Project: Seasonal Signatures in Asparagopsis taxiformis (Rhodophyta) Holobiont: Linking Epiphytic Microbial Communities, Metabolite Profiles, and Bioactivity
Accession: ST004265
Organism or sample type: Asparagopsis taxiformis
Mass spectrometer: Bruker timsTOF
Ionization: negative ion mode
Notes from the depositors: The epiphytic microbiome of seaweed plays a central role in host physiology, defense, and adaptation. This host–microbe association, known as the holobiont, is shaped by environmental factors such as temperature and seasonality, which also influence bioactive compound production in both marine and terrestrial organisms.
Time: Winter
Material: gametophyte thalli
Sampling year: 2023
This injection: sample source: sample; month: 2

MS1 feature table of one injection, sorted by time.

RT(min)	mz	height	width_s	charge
10.58	117.929	1.9e3	79	-
10.61	325.185	1.5e3	13	-
10.64	615.365	2.4e3	15	-
10.64	631.290	2.0e3	60	-
10.67	328.286	2.7e3	31	-
10.67	630.533	2.7e3	8	-
10.67	641.501	1.7e3	11	-
10.70	734.311	3.5e3	11	-
10.70	713.577	3.3e3	7	-
10.70	813.529	3.1e3	18	1
10.70	710.266	3.1e3	15	-
10.70	627.485	1.9e3	11	-
10.70	665.491	1.9e3	73	-
10.70	601.356	1.7e3	45	-
10.73	732.297	3.4e3	11	-
10.73	555.311	3.3e3	28	-
10.73	736.291	3.0e3	15	-
10.73	817.562	3.0e3	48	1
10.73	383.175	2.8e3	54	-
10.73	747.526	2.7e3	15	-
10.73	739.594	2.6e3	7	-
10.73	730.392	2.6e3	13	-
10.73	536.384	2.5e3	39	-
10.73	344.281	2.3e3	13	-
10.73	766.369	1.9e3	7	-
10.73	718.825	1.9e3	13	3
10.73	228.833	1.7e3	24	-
10.73	725.450	1.7e3	22	-
10.73	671.351	1.3e3	18	-
10.76	121.030	3.4e3	37	-
10.76	357.320	3.4e3	52	-
10.76	737.472	3.3e3	46	-
10.76	553.312	2.9e3	22	-
10.76	443.142	2.7e3	57	-
10.76	561.439	2.6e3	57	-
10.76	836.492	2.5e3	45	-
10.76	738.221	2.4e3	13	-
10.76	718.896	2.2e3	15	-
10.76	481.303	2.1e3	119	-
10.76	704.935	2.0e3	11	-
10.76	757.654	1.9e3	33	-
10.76	599.370	1.9e3	36	-
10.76	582.360	1.9e3	73	-
10.76	719.959	1.9e3	15	-
10.76	718.697	1.9e3	13	3
10.76	103.004	1.8e3	38	-
10.76	171.103	1.8e3	65	-
10.76	711.425	1.8e3	7	-
10.76	411.170	1.8e3	100	-
10.76	705.003	1.7e3	18	-
10.76	705.749	1.7e3	11	-
10.76	514.273	1.7e3	9	-
10.76	705.857	1.6e3	9	-
10.76	715.424	1.5e3	30	-
10.76	749.543	1.5e3	37	-
10.76	658.337	1.5e3	32	-
10.76	612.386	1.5e3	32	-
10.76	554.363	1.4e3	32	-
10.76	705.919	1.4e3	11	-
10.79	479.306	3.3e3	54	-
10.79	501.417	3.3e3	58	-
10.79	755.529	3.2e3	44	-
10.79	647.307	3.1e3	40	-
10.79	691.581	2.9e3	74	-
10.79	793.545	2.9e3	34	-
10.79	765.557	2.7e3	41	1
10.79	367.163	2.6e3	59	-
10.79	724.457	2.6e3	65	-
10.79	545.444	2.5e3	7	-
10.79	845.638	2.5e3	42	1
10.79	719.653	2.4e3	29	3
10.79	740.219	2.4e3	31	-
10.79	719.213	2.4e3	15	3
10.79	697.461	2.4e3	16	-
10.79	719.175	2.3e3	15	3
10.79	720.556	2.3e3	34	-
10.79	719.001	2.2e3	11	2
10.79	718.726	2.2e3	31	-
10.79	718.926	2.1e3	18	-
10.79	682.550	2.1e3	38	-
10.79	605.445	2.1e3	52	-
10.79	719.925	2.1e3	13	-
10.79	719.705	2.1e3	18	-
10.79	719.785	2.0e3	11	-
10.79	633.288	2.0e3	85	-
10.79	531.427	1.9e3	7	-
10.79	718.974	1.9e3	29	2
10.79	705.031	1.9e3	25	-
10.79	705.071	1.8e3	31	-
10.79	704.776	1.8e3	11	3
10.79	718.800	1.8e3	11	3
10.79	704.974	1.8e3	27	-
10.79	705.706	1.8e3	13	-
10.79	705.886	1.8e3	13	-
10.79	236.106	1.8e3	61	-
10.79	705.679	1.7e3	13	-
10.79	659.380	1.6e3	19	-
10.79	781.583	1.6e3	15	-
10.79	655.552	1.6e3	35	-
10.79	704.835	1.5e3	14	3
10.79	549.423	1.3e3	29	-
10.83	523.394	2.4e3	92	-
10.83	773.634	2.0e3	40	-
10.83	719.814	2.0e3	13	-
10.83	705.048	1.7e3	31	-
10.83	719.979	1.7e3	13	-
10.83	705.143	1.6e3	11	-
10.83	722.302	1.5e3	27	-
10.83	695.469	1.5e3	19	-
10.83	705.802	1.4e3	11	-
10.86	579.273	3.4e3	30	-
10.86	484.209	3.4e3	7	-
10.86	699.416	2.7e3	22	-
10.86	550.386	2.2e3	64	-
10.86	610.506	2.2e3	7	-
10.86	963.628	2.2e3	16	-
10.86	977.643	1.9e3	10	-
10.89	755.568	3.4e3	34	1
10.89	614.538	2.8e3	10	-
10.89	611.385	2.7e3	50	-
10.89	669.607	2.2e3	36	-
10.89	129.056	2.0e3	68	-
10.89	199.171	1.8e3	77	-
10.89	748.403	1.5e3	7	-
10.89	777.553	1.4e3	18	-
10.91	288.779	3.1e3	39	-
10.91	792.548	3.0e3	37	-
10.91	702.545	2.9e3	39	-
10.91	476.276	1.7e3	14	-
10.91	673.296	1.6e3	9	-
10.91	669.495	1.6e3	7	-
10.91	764.580	1.4e3	16	-
10.94	742.621	3.4e3	32	1
10.94	759.618	3.4e3	65	1
10.94	735.529	2.6e3	65	-
10.94	726.443	2.2e3	7	-
10.94	477.359	2.0e3	19	-
10.94	332.729	1.6e3	31	-
10.94	591.431	1.6e3	25	-
10.97	539.327	3.3e3	43	1
10.97	174.841	3.1e3	86	-
10.97	657.336	2.9e3	44	-
10.97	733.596	2.8e3	31	1
10.97	639.521	1.9e3	29	-
10.97	363.186	1.9e3	100	-
10.97	738.475	1.9e3	41	-
10.97	631.290	1.6e3	22	-
10.97	237.099	1.6e3	28	-
10.97	365.219	1.6e3	38	-
10.97	569.283	1.4e3	18	-
10.97	866.534	1.3e3	12	-
10.97	114.935	1.2e3	18	-
11.00	614.359	2.8e3	88	1
11.00	681.492	2.7e3	14	-
11.00	841.480	1.9e3	59	-
11.00	839.541	1.5e3	7	-
11.00	645.515	1.5e3	38	-
11.00	115.040	1.5e3	21	-
11.00	779.572	1.4e3	17	-
11.03	403.325	3.4e3	72	-
11.03	695.446	3.1e3	11	-
11.03	763.580	3.0e3	58	-
11.03	849.574	2.4e3	14	-
11.03	452.018	2.4e3	7	-
11.03	671.469	1.7e3	7	-
11.03	805.506	1.5e3	37	-
11.03	863.589	1.5e3	9	-
11.03	325.185	1.4e3	12	-
11.03	469.287	1.3e3	13	-
11.06	679.451	3.4e3	44	-
11.06	598.371	3.2e3	43	-
11.06	731.437	3.1e3	51	1
11.06	585.361	2.8e3	70	1
11.06	421.150	2.4e3	96	-
11.06	756.532	2.2e3	39	-
11.06	856.472	2.1e3	12	1
11.06	644.577	1.9e3	45	-
11.06	621.482	1.8e3	59	-
11.06	705.809	1.6e3	10	-
11.06	704.941	1.5e3	15	-
11.06	757.427	1.4e3	14	-
11.06	724.500	1.4e3	16	-
11.06	718.874	1.4e3	15	-
11.06	718.818	1.4e3	10	-
11.06	708.582	1.4e3	16	-
11.06	719.774	1.4e3	18	-
11.06	699.410	1.3e3	12	-
11.09	730.628	2.8e3	46	1
11.09	174.077	2.5e3	43	-
11.09	741.645	2.2e3	33	-
11.09	797.555	2.2e3	41	-
11.09	755.425	2.0e3	37	-
11.09	681.413	1.9e3	21	-
11.09	487.270	1.9e3	58	-
11.09	719.687	1.7e3	7	3
11.09	718.935	1.6e3	9	-
11.09	531.373	1.6e3	38	-
11.09	704.698	1.6e3	9	-
11.09	719.040	1.6e3	18	-
11.09	843.584	1.6e3	25	-
